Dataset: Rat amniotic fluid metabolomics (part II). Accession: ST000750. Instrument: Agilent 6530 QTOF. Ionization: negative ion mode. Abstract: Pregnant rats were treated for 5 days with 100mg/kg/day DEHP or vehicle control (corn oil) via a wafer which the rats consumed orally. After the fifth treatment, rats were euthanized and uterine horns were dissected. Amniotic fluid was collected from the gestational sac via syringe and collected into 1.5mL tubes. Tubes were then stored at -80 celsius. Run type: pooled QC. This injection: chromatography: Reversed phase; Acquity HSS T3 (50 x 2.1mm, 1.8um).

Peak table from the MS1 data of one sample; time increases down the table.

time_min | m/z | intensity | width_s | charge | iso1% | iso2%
22.91 | 179.056 | 3.3e3 | 4 | - | - | -
22.91 | 611.471 | 3.3e3 | 4 | - | - | -
22.91 | 926.698 | 2.8e3 | 3 | 1 | 78 | 51
22.91 | 419.334 | 2.8e3 | 4 | - | - | -
22.91 | 559.402 | 2.8e3 | 3 | - | - | -
22.91 | 455.337 | 2.7e3 | 2 | - | - | -
22.91 | 457.331 | 2.7e3 | 6 | - | - | -
22.91 | 645.441 | 2.5e3 | 3 | - | - | -
22.91 | 588.443 | 2.5e3 | 5 | - | - | -
22.91 | 453.359 | 2.3e3 | 3 | - | - | -
22.91 | 548.438 | 2.2e3 | 4 | - | - | -
22.91 | 617.488 | 2.2e3 | 3 | - | - | -
22.91 | 610.475 | 2.2e3 | 4 | - | - | -
22.91 | 685.420 | 2.1e3 | 5 | - | - | -
22.91 | 727.606 | 2.0e3 | 3 | - | - | -
22.91 | 577.446 | 1.9e3 | 4 | - | - | -
22.91 | 778.515 | 1.9e3 | 3 | - | - | -
22.91 | 686.415 | 1.8e3 | 3 | - | - | -
22.91 | 721.462 | 1.8e3 | 3 | - | - | -
22.91 | 418.142 | 1.8e3 | 4 | - | - | -
22.91 | 401.332 | 1.8e3 | 4 | - | - | -
22.91 | 931.659 | 1.8e3 | 4 | - | - | -
22.91 | 462.345 | 1.8e3 | 4 | - | - | -
22.91 | 480.370 | 1.7e3 | 4 | - | - | -
22.91 | 764.520 | 1.6e3 | 2 | - | - | -
22.91 | 421.161 | 1.6e3 | 2 | - | - | -
22.91 | 579.440 | 1.6e3 | 5 | - | - | -
22.91 | 436.176 | 1.6e3 | 4 | - | - | -
22.91 | 969.671 | 1.6e3 | 4 | 1 | 77 | -
22.91 | 682.430 | 1.5e3 | 3 | - | - | -
22.92 | 403.308 | 5.1e3 | 2 | - | - | -
22.92 | 571.434 | 3.0e3 | 4 | - | - | -
22.92 | 470.338 | 2.9e3 | 5 | - | - | -
22.92 | 110.976 | 2.9e3 | 4 | - | - | -
22.92 | 380.269 | 2.6e3 | 9 | - | - | -
22.92 | 407.122 | 2.4e3 | 4 | - | - | -
22.92 | 684.425 | 2.4e3 | 4 | - | - | -
22.92 | 417.147 | 2.3e3 | 3 | - | - | -
22.92 | 957.712 | 2.1e3 | 3 | 1 | 64 | -
22.92 | 905.669 | 2.1e3 | 4 | - | - | -
22.92 | 321.220 | 2.1e3 | 4 | - | - | -
22.92 | 643.443 | 2.0e3 | 3 | - | - | -
22.92 | 396.199 | 2.0e3 | 5 | - | - | -
22.92 | 715.445 | 3.8e3 | 5 | 1 | 55 | -
22.92 | 380.174 | 2.6e3 | 4 | - | - | -
22.92 | 195.853 | 2.4e3 | 3 | - | - | -
22.92 | 397.195 | 2.3e3 | 5 | - | - | -
22.92 | 748.458 | 2.3e3 | 5 | 1 | 60 | 63
22.92 | 411.118 | 2.2e3 | 6 | - | - | -
22.92 | 753.411 | 2.2e3 | 5 | - | - | -
22.92 | 637.430 | 1.9e3 | 4 | - | - | -
22.92 | 162.933 | 1.8e3 | 4 | - | - | -
22.92 | 529.358 | 1.6e3 | 4 | - | - | -
22.93 | 502.174 | 4.1e3 | 5 | 1 | 39 | -
22.93 | 655.407 | 3.6e3 | 6 | 1 | 50 | 81
22.93 | 435.184 | 3.3e3 | 5 | - | - | -
22.93 | 409.122 | 3.2e3 | 5 | - | - | -
22.93 | 754.407 | 3.1e3 | 4 | 1 | 57 | -
22.93 | 711.461 | 2.2e3 | 5 | - | - | -
22.93 | 506.136 | 2.0e3 | 5 | - | - | -
22.93 | 463.004 | 1.8e3 | 5 | - | - | -
22.93 | 188.902 | 1.8e3 | 2 | - | - | -
22.93 | 668.422 | 1.5e3 | 4 | - | - | -
22.93 | 639.393 | 1.5e3 | 3 | - | - | -
22.94 | 441.394 | 8.1e3 | 3 | 1 | 29 | -
22.94 | 450.163 | 4.8e3 | 3 | 1 | 41 | -
22.94 | 696.439 | 3.4e3 | 3 | - | - | -
22.94 | 635.492 | 3.0e3 | 2 | - | - | -
22.94 | 368.246 | 2.8e3 | 5 | - | - | -
22.94 | 297.243 | 2.3e3 | 4 | - | - | -
22.94 | 452.169 | 1.7e3 | 2 | - | - | -
22.94 | 389.221 | 1.6e3 | 2 | - | - | -
22.95 | 411.203 | 8.6e3 | 7 | - | - | -
22.95 | 431.188 | 5.0e3 | 2 | 1 | 47 | -
22.95 | 399.247 | 3.3e3 | 3 | - | - | -
22.95 | 485.207 | 1.5e3 | 3 | - | - | -
22.96 | 479.194 | 3.3e3 | 4 | 1 | 32 | -
22.96 | 445.205 | 1.9e3 | 3 | - | - | -
22.97 | 487.324 | 3.8e3 | 3 | 1 | 31 | -
22.97 | 429.180 | 3.7e3 | 4 | 1 | 28 | -
22.97 | 419.154 | 2.7e3 | 7 | - | - | -
22.97 | 570.479 | 2.2e3 | 3 | - | - | -
22.97 | 421.150 | 2.2e3 | 3 | - | - | -
22.97 | 494.393 | 9.1e3 | 9 | - | - | -
22.97 | 451.352 | 4.5e3 | 2 | 1 | 24 | -
22.97 | 513.281 | 2.4e3 | 2 | - | - | -
22.98 | 393.290 | 3.6e3 | 5 | - | - | -
22.99 | 337.236 | 3.2e3 | 3 | - | - | -
22.99 | 369.173 | 3.1e3 | 4 | 1 | 36 | -
22.99 | 315.253 | 2.9e3 | 3 | - | - | -
22.99 | 399.203 | 2.3e3 | 3 | - | - | -
22.99 | 101.024 | 2.3e3 | 4 | - | - | -
22.99 | 541.382 | 1.9e3 | 2 | - | - | -
22.99 | 388.149 | 1.9e3 | 5 | - | - | -
23.01 | 613.446 | 3.7e3 | 5 | - | - | -
23.02 | 343.240 | 3.8e3 | 3 | 1 | 28 | 37
23.02 | 375.252 | 3.5e3 | 3 | - | - | -
23.02 | 653.550 | 2.6e3 | 3 | - | - | -
23.02 | 437.218 | 2.0e3 | 3 | - | - | -
23.02 | 426.164 | 1.7e3 | 3 | - | - | -
